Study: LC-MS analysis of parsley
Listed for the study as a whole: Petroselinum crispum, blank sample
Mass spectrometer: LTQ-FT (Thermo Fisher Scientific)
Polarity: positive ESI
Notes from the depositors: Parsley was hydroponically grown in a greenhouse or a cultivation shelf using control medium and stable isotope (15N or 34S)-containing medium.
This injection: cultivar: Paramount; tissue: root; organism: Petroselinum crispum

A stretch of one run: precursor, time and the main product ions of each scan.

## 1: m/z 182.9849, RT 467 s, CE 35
strong (>30%): 141.8165
medium (5-30%): 165.0037 147.0155

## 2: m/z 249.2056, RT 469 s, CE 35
strong (>30%): 172.9970
medium (5-30%): 114.9607 116.9488 230.9816 174.9787 204.9725 203.0916 193.0252

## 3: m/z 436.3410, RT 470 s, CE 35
strong (>30%): 392.0500
medium (5-30%): 390.8978 428.0995
weak (<5%): 419.2368

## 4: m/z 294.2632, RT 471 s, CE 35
strong (>30%): 249.1323
medium (5-30%): 276.0179
weak (<5%): 252.8555

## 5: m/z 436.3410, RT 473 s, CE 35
strong (>30%): 392.1988
medium (5-30%): 391.3255 372.7193
weak (<5%): 418.9195 395.8197 394.4244

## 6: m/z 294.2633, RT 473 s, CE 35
strong (>30%): 249.1238
medium (5-30%): 252.9662

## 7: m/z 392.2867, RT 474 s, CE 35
strong (>30%): 149.0102 149.9932
medium (5-30%): 347.1615 168.1090 350.9651 374.9491 279.9244 315.0303 291.0688

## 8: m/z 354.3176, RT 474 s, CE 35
strong (>30%): 313.2844 331.0928
medium (5-30%): 326.3978

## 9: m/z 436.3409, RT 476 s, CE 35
strong (>30%): 392.1345 391.1208
medium (5-30%): 419.2053 395.9589

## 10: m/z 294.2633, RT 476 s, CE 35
strong (>30%): 249.1119

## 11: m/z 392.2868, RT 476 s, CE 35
strong (>30%): 148.9779 149.9080
medium (5-30%): 167.0116 280.1939 278.9905 350.9780 276.1985 337.0170 368.9564

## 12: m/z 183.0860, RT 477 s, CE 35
strong (>30%): 164.9400 146.9848
medium (5-30%): 159.8034 129.0183 104.9015

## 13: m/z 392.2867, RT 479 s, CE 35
strong (>30%): 148.9871
medium (5-30%): 166.8954 167.8516 279.8270 302.9541 150.0651 373.4008 261.3173 279.0030 226.1328 351.9482 262.0414 347.3462 382.3982

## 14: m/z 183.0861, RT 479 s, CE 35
strong (>30%): 141.8159
medium (5-30%): 164.9829 146.9719

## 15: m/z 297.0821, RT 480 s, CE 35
strong (>30%): 281.0949
medium (5-30%): 279.2242
weak (<5%): 256.0698

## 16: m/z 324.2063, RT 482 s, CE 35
strong (>30%): 268.1348

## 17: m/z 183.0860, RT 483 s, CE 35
strong (>30%): 141.8188
medium (5-30%): 164.8908 146.9458

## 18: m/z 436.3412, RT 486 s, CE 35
strong (>30%): 391.1056

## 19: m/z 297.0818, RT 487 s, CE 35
strong (>30%): 281.1186
medium (5-30%): 279.2912

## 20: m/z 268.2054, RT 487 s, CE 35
strong (>30%): 182.0435 196.1032 212.1841 197.1237
medium (5-30%): 183.1218 211.1577 168.0473 250.0662 227.0263 129.9811 214.2261 167.1562 210.1565 130.8975 106.0846 224.0376 240.1204
weak (<5%): 141.1780 169.9166 198.1853

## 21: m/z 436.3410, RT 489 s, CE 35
strong (>30%): 391.1260

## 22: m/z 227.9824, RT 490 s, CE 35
strong (>30%): 186.9741
medium (5-30%): 210.0083

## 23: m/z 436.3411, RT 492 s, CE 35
strong (>30%): 391.1126
medium (5-30%): 390.4791

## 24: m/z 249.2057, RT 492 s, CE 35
strong (>30%): 173.0151 114.9207
medium (5-30%): 230.9957 116.9363
weak (<5%): 174.9508

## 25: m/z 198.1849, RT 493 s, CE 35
strong (>30%): 82.9334 96.9820 106.9152 68.9132 92.9637 95.0148 80.9419 180.0061 120.9823 114.0201
medium (5-30%): 99.9425 111.0068 72.0132 78.9993 66.9633 163.1556 125.0580 128.0734 138.9293 85.9251 142.0951 134.8859

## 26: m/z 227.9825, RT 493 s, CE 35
strong (>30%): 186.8557

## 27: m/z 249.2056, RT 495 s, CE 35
strong (>30%): 173.0375 114.8611
medium (5-30%): 230.9568 174.9861 117.0124 207.8153 193.0563 221.0632
weak (<5%): 203.0571 191.0715 100.9413

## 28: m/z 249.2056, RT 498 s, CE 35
strong (>30%): 172.9763
medium (5-30%): 114.8855 230.8999 116.9784 193.0106
weak (<5%): 203.1360 175.0930

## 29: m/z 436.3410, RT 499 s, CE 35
strong (>30%): 392.1541
medium (5-30%): 391.0211 430.9236 416.6898 167.8659
weak (<5%): 364.1241 149.0823

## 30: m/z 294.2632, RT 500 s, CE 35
strong (>30%): 249.1339
weak (<5%): 275.9352

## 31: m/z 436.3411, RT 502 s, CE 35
strong (>30%): 392.0708
medium (5-30%): 396.0537

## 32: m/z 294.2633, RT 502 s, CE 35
strong (>30%): 249.0514
medium (5-30%): 276.1963

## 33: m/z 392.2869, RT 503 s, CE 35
strong (>30%): 148.9598 149.8540
medium (5-30%): 279.3151 167.0035 280.2929 346.9502 194.9909 306.7323 328.2835 350.7905
weak (<5%): 360.9852

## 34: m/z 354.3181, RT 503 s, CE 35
strong (>30%): 313.2098 331.1513

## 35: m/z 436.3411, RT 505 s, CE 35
strong (>30%): 392.0756
medium (5-30%): 391.1668 281.1813

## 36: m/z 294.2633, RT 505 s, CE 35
strong (>30%): 249.0707
weak (<5%): 252.9949

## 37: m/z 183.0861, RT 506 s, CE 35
strong (>30%): 165.0647 147.0170
medium (5-30%): 129.0060 159.8774
weak (<5%): 137.1122 104.9767

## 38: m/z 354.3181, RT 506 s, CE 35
strong (>30%): 313.3225 331.1370
medium (5-30%): 326.3435 336.1845 295.0015
weak (<5%): 308.3276

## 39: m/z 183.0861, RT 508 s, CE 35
strong (>30%): 141.8194
medium (5-30%): 165.0429 146.9820

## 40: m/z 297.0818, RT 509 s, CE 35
strong (>30%): 281.1283
medium (5-30%): 256.1349 279.2216

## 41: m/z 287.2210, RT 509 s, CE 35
strong (>30%): 203.0729 269.0625
medium (5-30%): 241.0684 225.0479 198.8915 258.2273 246.7286 243.2052 259.2122 250.8352 161.1225 182.0450 249.0451
weak (<5%): 204.1102

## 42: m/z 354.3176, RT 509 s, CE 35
strong (>30%): 313.2787 331.1547
medium (5-30%): 326.3975 336.1356 295.1038 340.1458

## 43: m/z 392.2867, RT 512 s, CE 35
strong (>30%): 149.0500 150.0170
medium (5-30%): 276.2051 167.0158 331.7704 329.1137 260.1523 368.9525 261.9543 168.1310 278.7557 129.0160
weak (<5%): 113.1012

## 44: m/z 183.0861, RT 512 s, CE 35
strong (>30%): 164.9563 146.9945
medium (5-30%): 129.0077 104.9071

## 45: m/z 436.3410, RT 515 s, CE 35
strong (>30%): 391.1370

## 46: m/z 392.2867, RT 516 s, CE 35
strong (>30%): 148.9509 350.9469
medium (5-30%): 168.0027 150.1329 303.0031 167.0491 375.1261 280.2766
weak (<5%): 261.9687

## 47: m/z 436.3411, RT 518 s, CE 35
strong (>30%): 391.0664

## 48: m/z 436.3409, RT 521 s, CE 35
strong (>30%): 391.1003

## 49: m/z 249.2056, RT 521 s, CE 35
strong (>30%): 173.0402 114.9369
medium (5-30%): 231.0729 116.9543 100.9156 174.7906
weak (<5%): 228.0443

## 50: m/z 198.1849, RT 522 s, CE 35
strong (>30%): 82.9898 96.9984 68.9223 120.9625 106.9774 114.0077 110.9760 92.9361 94.9974 80.8820
medium (5-30%): 180.1261 85.8861 125.0875 128.1070 99.9562 124.0635 135.0510 70.9767 72.0193 156.1811 139.0719 109.1025

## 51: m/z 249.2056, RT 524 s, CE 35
strong (>30%): 173.0017 114.9218
medium (5-30%): 230.9893 116.9629 175.0348
weak (<5%): 203.0623

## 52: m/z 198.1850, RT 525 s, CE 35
strong (>30%): 82.8945 121.0158 68.9595 99.9850 92.9375 106.9832 94.9732 80.8690 114.0175 111.0119 180.1207
medium (5-30%): 70.9414 85.9313 128.0633 163.1730 108.9653 78.9688 71.9665 156.9687 124.9974 66.9253 84.9663

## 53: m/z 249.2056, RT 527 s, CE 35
strong (>30%): 173.0361 114.8798
medium (5-30%): 116.9738 231.0666 175.0584 208.1373 100.9545

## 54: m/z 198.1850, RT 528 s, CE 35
strong (>30%): 96.9790 82.9767 120.9653 92.9943 106.9859 80.9597 94.9095 99.9189 110.9640
medium (5-30%): 124.9341 114.0742 85.9409 128.1037 78.8850 66.8858 180.0728 139.1005 71.8936 108.9972 163.0740 70.8847 135.1399

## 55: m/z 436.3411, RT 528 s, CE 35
strong (>30%): 392.1470 391.3585
medium (5-30%): 395.9465
weak (<5%): 363.3786 300.2172

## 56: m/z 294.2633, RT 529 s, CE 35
strong (>30%): 249.1145
weak (<5%): 275.9752

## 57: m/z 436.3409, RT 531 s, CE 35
strong (>30%): 391.9435 390.9326
medium (5-30%): 395.8158
weak (<5%): 419.3247 428.3378

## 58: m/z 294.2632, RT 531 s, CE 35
strong (>30%): 249.0623
weak (<5%): 275.8954

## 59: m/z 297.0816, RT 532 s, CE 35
strong (>30%): 281.1610
weak (<5%): 279.1198

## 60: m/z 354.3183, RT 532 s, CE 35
strong (>30%): 313.2835 331.1830
medium (5-30%): 326.3740
weak (<5%): 335.9712

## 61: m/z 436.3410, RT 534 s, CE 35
strong (>30%): 392.1770
medium (5-30%): 391.4185 428.2133

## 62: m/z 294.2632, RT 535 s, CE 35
strong (>30%): 249.0508

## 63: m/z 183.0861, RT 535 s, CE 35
strong (>30%): 141.9060
medium (5-30%): 165.0070 147.0087
